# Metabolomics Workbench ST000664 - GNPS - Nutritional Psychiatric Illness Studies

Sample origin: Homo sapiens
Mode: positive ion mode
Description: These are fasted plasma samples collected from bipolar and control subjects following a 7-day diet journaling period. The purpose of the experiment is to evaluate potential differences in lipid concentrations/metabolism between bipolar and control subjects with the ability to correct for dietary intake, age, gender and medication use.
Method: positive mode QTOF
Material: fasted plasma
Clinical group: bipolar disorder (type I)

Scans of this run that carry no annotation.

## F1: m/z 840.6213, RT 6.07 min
m [5-25%]: 184.0742 840.6202 | s [above 25% of base peak]: 782.5671

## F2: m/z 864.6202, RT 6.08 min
m [5-25%]: 184.0736 864.6194 | s [above 25% of base peak]: 806.5668

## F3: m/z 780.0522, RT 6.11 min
m [5-25%]: 596.4730 720.4658 | s [above 25% of base peak]: 184.0733

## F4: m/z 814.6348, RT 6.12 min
m [5-25%]: 184.0735 | s [above 25% of base peak]: 756.5518

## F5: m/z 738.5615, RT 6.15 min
w [below 5%]: 542.4841 | m [5-25%]: 184.0737 313.2712 568.5052 666.4790 692.4856 | s [above 25% of base peak]: 597.4850 725.5507

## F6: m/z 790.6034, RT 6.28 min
m [5-25%]: 184.0743 | s [above 25% of base peak]: 732.5528 790.5919

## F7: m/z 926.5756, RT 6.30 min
m [5-25%]: 184.0737 | s [above 25% of base peak]: 732.5515 926.5748

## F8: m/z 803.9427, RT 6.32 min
w [below 5%]: 185.0763 | m [5-25%]: 621.4876 745.4705 784.5726 | s [above 25% of base peak]: 184.0739 782.5673 783.5646

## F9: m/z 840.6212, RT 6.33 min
m [5-25%]: 184.0736 840.6196 | s [above 25% of base peak]: 782.5656

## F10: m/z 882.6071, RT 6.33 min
w [below 5%]: 184.0738 782.5657 | m [5-25%]: 783.5770 865.5796 | s [above 25% of base peak]: 605.5463

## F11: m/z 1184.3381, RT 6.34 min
m [5-25%]: 184.0733 745.4707 758.5529 780.5398 783.5776 793.5856 805.5555 | s [above 25% of base peak]: 782.5636 804.5458 1184.3422

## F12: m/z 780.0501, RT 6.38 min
m [5-25%]: 185.0762 597.4825 721.4742 | s [above 25% of base peak]: 184.0731 758.5670 759.5701 760.5714

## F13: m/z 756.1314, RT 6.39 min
w [below 5%]: 732.5606 | m [5-25%]: 734.5691 | s [above 25% of base peak]: 184.0729

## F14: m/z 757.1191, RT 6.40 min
w [below 5%]: 125.0020 | m [5-25%]: 185.0774 732.5372 733.5568 | s [above 25% of base peak]: 184.0729

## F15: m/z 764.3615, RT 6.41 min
s [above 25% of base peak]: 579.5336 623.5024

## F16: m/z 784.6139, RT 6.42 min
m [5-25%]: 186.0780 782.0558 | s [above 25% of base peak]: 184.0735 185.0765

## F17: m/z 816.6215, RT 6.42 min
m [5-25%]: 184.0738 816.6203 | s [above 25% of base peak]: 758.5679

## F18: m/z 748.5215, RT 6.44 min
w [below 5%]: 184.0727 359.2599 390.2763 484.2860 599.5001 730.5030 | m [5-25%]: 388.2598 607.5045 | s [above 25% of base peak]: 361.2726 748.5266

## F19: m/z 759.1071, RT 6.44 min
w [below 5%]: 86.0981 | m [5-25%]: 125.0003 185.0759 756.1345 | s [above 25% of base peak]: 184.0734

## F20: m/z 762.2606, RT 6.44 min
m [5-25%]: 187.0812 759.5677 | s [above 25% of base peak]: 184.0735 185.0764 186.0782

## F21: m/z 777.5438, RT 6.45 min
w [below 5%]: 184.0728 637.4228 649.4243 737.4443 758.5631 759.5641 | m [5-25%]: 478.3266 502.3279 575.5055 | s [above 25% of base peak]: 777.5419

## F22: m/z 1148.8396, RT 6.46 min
m [5-25%]: 184.0734 721.4740 782.5701 | s [above 25% of base peak]: 758.5677 759.5676 780.5452 781.5497 1148.8356

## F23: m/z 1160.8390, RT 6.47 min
m [5-25%]: 184.0721 783.5724 | s [above 25% of base peak]: 758.5686 759.5699 780.5486 781.5493 782.5670 804.5516 805.5575 1160.8413

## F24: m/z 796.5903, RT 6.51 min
w [below 5%]: 579.5334 737.4500 779.5635 784.5853 785.5886 786.5916 | m [5-25%]: 184.0737 580.5367 | s [above 25% of base peak]: 796.5819

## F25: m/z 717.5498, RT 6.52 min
m [5-25%]: 575.5022 | s [above 25% of base peak]: 184.0735 576.5054

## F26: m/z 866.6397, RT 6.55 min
m [5-25%]: 184.0728 866.6301 | s [above 25% of base peak]: 808.5824

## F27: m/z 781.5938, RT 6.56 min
m [5-25%]: 185.0768 576.5042 597.4851 761.5720 | s [above 25% of base peak]: 184.0733 598.4886 722.4777 758.5641 759.5705 760.5742

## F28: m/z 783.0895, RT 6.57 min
w [below 5%]: 185.0761 759.5713 | m [5-25%]: 758.5653 780.5432 781.5511 | s [above 25% of base peak]: 184.0735

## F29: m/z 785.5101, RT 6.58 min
m [5-25%]: 125.0001 783.0656 | s [above 25% of base peak]: 184.0730 185.0757

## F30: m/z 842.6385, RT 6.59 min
m [5-25%]: 184.0734 842.6331 | s [above 25% of base peak]: 784.5811

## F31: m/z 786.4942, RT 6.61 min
w [below 5%]: 124.9994 | m [5-25%]: 186.0771 784.0604 | s [above 25% of base peak]: 184.0726 185.0756

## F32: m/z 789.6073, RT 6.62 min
w [below 5%]: 185.0749 186.0767 730.4826 759.5679 772.5817 784.5784 786.5926 | m [5-25%]: 184.0727 731.6023 | s [above 25% of base peak]: 789.5959

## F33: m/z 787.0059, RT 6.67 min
m [5-25%]: 186.0778 772.5812 784.5797 | s [above 25% of base peak]: 184.0734 185.0762

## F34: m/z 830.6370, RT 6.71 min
m [5-25%]: 184.0733 647.4960 771.4880 | s [above 25% of base peak]: 772.5833

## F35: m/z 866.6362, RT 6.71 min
m [5-25%]: 184.0732 866.6324 | s [above 25% of base peak]: 808.5833

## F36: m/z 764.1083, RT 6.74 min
m [5-25%]: 146.9820 623.4980 721.4835 725.5280 732.6155 743.5793 | s [above 25% of base peak]: 184.0728 579.5334 705.4721 742.5746

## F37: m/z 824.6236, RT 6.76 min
m [5-25%]: 184.0734 | s [above 25% of base peak]: 766.5737 824.6130

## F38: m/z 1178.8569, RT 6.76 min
m [5-25%]: 184.0728 790.5708 | s [above 25% of base peak]: 766.5729 768.5897 769.5951 770.6008 772.5830 784.5792 785.5892 1178.8522

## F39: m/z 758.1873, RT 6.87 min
s [above 25% of base peak]: 184.0733

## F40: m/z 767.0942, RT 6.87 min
w [below 5%]: 760.5847 | m [5-25%]: 185.0765 625.5150 626.5165 707.4950 | s [above 25% of base peak]: 184.0730

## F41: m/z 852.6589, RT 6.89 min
m [5-25%]: 184.0731 852.6572 | s [above 25% of base peak]: 794.6030

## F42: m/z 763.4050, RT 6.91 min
s [above 25% of base peak]: 184.0742 185.0773 186.0785

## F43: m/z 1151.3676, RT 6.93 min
w [below 5%]: 744.5832 745.5954 | m [5-25%]: 184.0743 723.4954 761.5862 783.5694 | s [above 25% of base peak]: 760.5817 782.5626 1151.3595

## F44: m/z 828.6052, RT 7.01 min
w [below 5%]: 810.5919 811.5927 | s [above 25% of base peak]: 184.0723 770.6012 828.6093

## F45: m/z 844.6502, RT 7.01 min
m [5-25%]: 184.0736 844.6481 | s [above 25% of base peak]: 786.5972

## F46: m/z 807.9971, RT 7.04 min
m [5-25%]: 185.0760 625.5163 749.5160 | s [above 25% of base peak]: 184.0733 786.5996 787.6031 788.6033

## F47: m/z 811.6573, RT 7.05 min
m [5-25%]: 125.0002 808.9971 | s [above 25% of base peak]: 184.0735 185.0763

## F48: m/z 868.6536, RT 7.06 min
m [5-25%]: 184.0732 868.6489 | s [above 25% of base peak]: 810.5990

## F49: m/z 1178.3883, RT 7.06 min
m [5-25%]: 184.0731 782.5707 784.5795 808.5809 809.5830 | s [above 25% of base peak]: 760.5847 786.6016 787.6049 810.5984 1178.3776

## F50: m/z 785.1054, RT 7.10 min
m [5-25%]: 185.0769 760.5838 761.5840 782.5642 783.5683 | s [above 25% of base peak]: 184.0734

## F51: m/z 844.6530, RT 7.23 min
m [5-25%]: 184.0736 844.6503 | s [above 25% of base peak]: 786.5986

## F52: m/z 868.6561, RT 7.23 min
m [5-25%]: 184.0732 868.6503 | s [above 25% of base peak]: 810.5992

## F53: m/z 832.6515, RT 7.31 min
m [5-25%]: 184.0737 649.5137 812.6150 | s [above 25% of base peak]: 773.5081 774.5985

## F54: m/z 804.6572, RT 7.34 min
m [5-25%]: 184.0735 804.6483 | s [above 25% of base peak]: 746.6027

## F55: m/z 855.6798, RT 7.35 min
m [5-25%]: 184.0739 796.6168 855.6774 | s [above 25% of base peak]: 797.6215

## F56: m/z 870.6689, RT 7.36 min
m [5-25%]: 184.0739 870.6663 | s [above 25% of base peak]: 812.6137

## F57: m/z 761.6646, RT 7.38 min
m [5-25%]: 186.0770 | s [above 25% of base peak]: 184.0730 185.0758

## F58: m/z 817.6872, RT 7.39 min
m [5-25%]: 759.5605 | s [above 25% of base peak]: 184.0727 759.6346

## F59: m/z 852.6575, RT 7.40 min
m [5-25%]: 184.0728 | s [above 25% of base peak]: 794.6019 852.6473

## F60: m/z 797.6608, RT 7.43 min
m [5-25%]: 185.0763 795.0618 | s [above 25% of base peak]: 184.0735 656.5685

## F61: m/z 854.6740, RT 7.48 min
m [5-25%]: 184.0737 854.6700 | s [above 25% of base peak]: 796.6186

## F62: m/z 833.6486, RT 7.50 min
w [below 5%]: 775.6147 788.6151 | m [5-25%]: 650.5803 774.5721 | s [above 25% of base peak]: 833.6468

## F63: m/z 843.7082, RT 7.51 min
m [5-25%]: 184.0739 785.5825 843.7011 | s [above 25% of base peak]: 785.6520

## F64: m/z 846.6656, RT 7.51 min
m [5-25%]: 184.0744 846.6639 | s [above 25% of base peak]: 788.6142

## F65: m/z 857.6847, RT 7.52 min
m [5-25%]: 184.0735 788.6143 798.6356 | s [above 25% of base peak]: 799.6338

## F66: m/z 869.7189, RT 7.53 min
m [5-25%]: 184.0739 811.5898 869.7172 | s [above 25% of base peak]: 811.6655

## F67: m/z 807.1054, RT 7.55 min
w [below 5%]: 506.3701 748.6346 | m [5-25%]: 184.0747 605.5485 624.5685 786.5889 788.6191 790.6058 | s [above 25% of base peak]: 748.5643 807.0995

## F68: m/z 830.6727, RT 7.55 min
m [5-25%]: 184.0737 | s [above 25% of base peak]: 772.6199 830.6612

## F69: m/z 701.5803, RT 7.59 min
w [below 5%]: 124.9925 581.5458 603.5383 616.5018 683.5366 684.5570 | m [5-25%]: 59.0636 184.0733 666.5739 | s [above 25% of base peak]: 701.5720

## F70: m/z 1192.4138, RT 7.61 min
m [5-25%]: 786.6144 788.6159 789.6255 807.6310 811.5988 811.6588 812.6682 833.6403 | s [above 25% of base peak]: 810.5951 1192.4117

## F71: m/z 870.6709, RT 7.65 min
m [5-25%]: 184.0729 811.5560 | s [above 25% of base peak]: 812.6169

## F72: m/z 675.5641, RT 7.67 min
w [below 5%]: 337.2825 615.5138 640.6215 | m [5-25%]: 59.0622 184.0743 575.5172 | s [above 25% of base peak]: 675.5613

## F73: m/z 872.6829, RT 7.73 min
m [5-25%]: 184.0738 | s [above 25% of base peak]: 814.6310 872.6704

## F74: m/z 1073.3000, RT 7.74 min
m [5-25%]: 355.0734 356.0717 371.1017 372.1028 429.0911 445.1127 685.4392 879.4575 1038.2803 | s [above 25% of base peak]: 1073.3064

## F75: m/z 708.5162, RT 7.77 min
w [below 5%]: 439.1980 | m [5-25%]: 495.2620 551.3300 | s [above 25% of base peak]: 607.3904 663.4521 708.5115

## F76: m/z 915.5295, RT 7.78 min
m [5-25%]: 195.0354 857.4799 | s [above 25% of base peak]: 253.0892 721.5032

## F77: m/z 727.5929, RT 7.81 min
w [below 5%]: 337.2742 | m [5-25%]: 59.0630 642.5040 686.4342 686.4540 | s [above 25% of base peak]: 727.5970

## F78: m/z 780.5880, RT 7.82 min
w [below 5%]: 307.2987 512.3032 597.4839 721.4794 | m [5-25%]: 392.2930 639.5684 | s [above 25% of base peak]: 389.3059 780.5835

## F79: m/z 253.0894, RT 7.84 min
w [below 5%]: 134.9774 | m [5-25%]: 253.0899 | s [above 25% of base peak]: 59.0626 116.9682 195.0361

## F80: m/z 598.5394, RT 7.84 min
w [below 5%]: 327.2881 | m [5-25%]: 299.2594 311.2505 313.2714 325.2741 339.2862 | s [above 25% of base peak]: 563.5012 598.5353

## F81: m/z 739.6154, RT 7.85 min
m [5-25%]: 722.5612 | s [above 25% of base peak]: 59.0629 339.2903 659.5430

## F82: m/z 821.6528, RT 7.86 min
w [below 5%]: 184.0731 | m [5-25%]: 638.5838 762.5761 | s [above 25% of base peak]: 763.6019 821.6473

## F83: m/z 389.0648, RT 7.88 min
w [below 5%]: 134.9788 | m [5-25%]: 371.0547 389.0618 | s [above 25% of base peak]: 116.9682 195.0365

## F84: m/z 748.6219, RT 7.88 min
w [below 5%]: 746.2157 | m [5-25%]: 184.0730 607.5646 | s [above 25% of base peak]: 748.6183

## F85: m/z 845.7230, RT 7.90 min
m [5-25%]: 184.0735 845.7145 | s [above 25% of base peak]: 787.6641

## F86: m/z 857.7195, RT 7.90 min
m [5-25%]: 184.0736 857.7087 | s [above 25% of base peak]: 799.6537

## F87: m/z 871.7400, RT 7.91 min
m [5-25%]: 184.0737 871.7339 | s [above 25% of base peak]: 813.6802

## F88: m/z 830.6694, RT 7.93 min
m [5-25%]: 184.0730 | s [above 25% of base peak]: 772.6190 830.6652

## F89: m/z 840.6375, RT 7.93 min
w [below 5%]: 652.5862 776.5966 | m [5-25%]: 184.0739 | s [above 25% of base peak]: 782.5679 840.6448

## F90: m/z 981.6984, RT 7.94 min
m [5-25%]: 184.0728 | s [above 25% of base peak]: 787.6658 981.6891

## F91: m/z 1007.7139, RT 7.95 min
m [5-25%]: 184.0733 1007.7097 | s [above 25% of base peak]: 813.6824

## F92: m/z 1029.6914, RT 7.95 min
m [5-25%]: 776.5966 1029.6960 | s [above 25% of base peak]: 835.6612

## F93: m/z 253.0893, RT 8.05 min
m [5-25%]: 134.9792 253.0889 | s [above 25% of base peak]: 59.0631 116.9688 195.0364

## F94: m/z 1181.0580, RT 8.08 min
m [5-25%]: 339.2887 595.5331 617.5244 831.6356 835.6453 | s [above 25% of base peak]: 313.2737 551.5021 577.5177 586.5380 612.5549

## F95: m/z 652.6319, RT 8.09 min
w [below 5%]: 407.3179 491.4125 617.5435 | m [5-25%]: 59.0629 379.2896 435.3486 519.4332 575.4966 | s [above 25% of base peak]: 355.2855 652.6340

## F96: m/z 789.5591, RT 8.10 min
m [5-25%]: 185.0768 789.5584 | s [above 25% of base peak]: 184.0739 195.0369

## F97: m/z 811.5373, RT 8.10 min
m [5-25%]: 628.5919 631.6215 809.6489 | s [above 25% of base peak]: 184.0731 217.0174 617.5108 752.5901 793.6685 811.5323

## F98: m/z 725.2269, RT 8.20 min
w [below 5%]: 448.9944 637.0582 | m [5-25%]: 59.0629 427.0166 603.0307 643.5309 665.0161 | s [above 25% of base peak]: 195.0367 621.0444 725.2262

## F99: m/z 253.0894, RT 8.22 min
m [5-25%]: 134.9789 253.0898 | s [above 25% of base peak]: 59.0632 116.9690 195.0366

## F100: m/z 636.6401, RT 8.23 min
m [5-25%]: 59.0631 337.2718 553.4600 576.4374 578.5809 600.5962 | s [above 25% of base peak]: 339.2853 554.4584 601.5162 636.6359
